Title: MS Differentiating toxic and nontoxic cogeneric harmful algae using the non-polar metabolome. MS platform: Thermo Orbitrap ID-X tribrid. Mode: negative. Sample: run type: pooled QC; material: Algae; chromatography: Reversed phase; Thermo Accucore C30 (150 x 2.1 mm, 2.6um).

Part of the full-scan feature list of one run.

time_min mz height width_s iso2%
3.77 698.469 3.0e5 3 -
3.77 765.516 2.2e5 6 -
3.77 1027.583 2.0e5 3 -
3.77 794.488 1.9e5 2 -
3.77 634.505 1.7e5 3 -
3.77 1087.551 1.5e5 6 -
3.77 693.494 1.3e5 6 -
3.77 949.567 1.3e5 3 -
3.78 916.535 5.8e5 2 -
3.78 655.458 4.3e5 2 -
3.78 607.567 3.4e5 4 -
3.78 649.577 2.6e5 10 -
3.78 649.468 2.1e5 4 -
3.78 453.432 2.1e5 3 -
3.78 630.474 1.7e5 3 -
3.78 830.534 1.7e5 2 -
3.78 776.545 1.3e5 3 -
3.78 609.521 1.3e5 6 -
3.78 341.004 1.3e5 20 -
3.79 905.544 4.6e5 4 -
3.80 1456.059 2.0e5 3 -
3.80 1759.194 1.9e5 3 96
3.80 914.589 1.8e5 4 -
3.80 912.582 8.1e5 10 -
3.80 667.469 1.7e5 2 -
3.80 784.559 1.4e5 10 -
3.81 1649.208 2.2e5 4 -
3.81 1897.245 1.6e5 6 61
3.82 784.573 2.6e5 2 26
3.83 785.560 2.1e5 3 -
3.85 1519.089 2.1e5 6 54
3.85 597.452 1.5e5 6 -
3.86 846.529 3.1e5 6 -
3.86 836.564 2.6e5 7 -
3.86 837.652 1.5e5 6 -
3.86 851.624 1.4e5 6 -
3.86 881.602 1.4e5 14 -
3.87 879.595 8.0e5 9 -
3.87 784.572 3.1e5 3 -
3.87 716.487 1.9e5 5 -
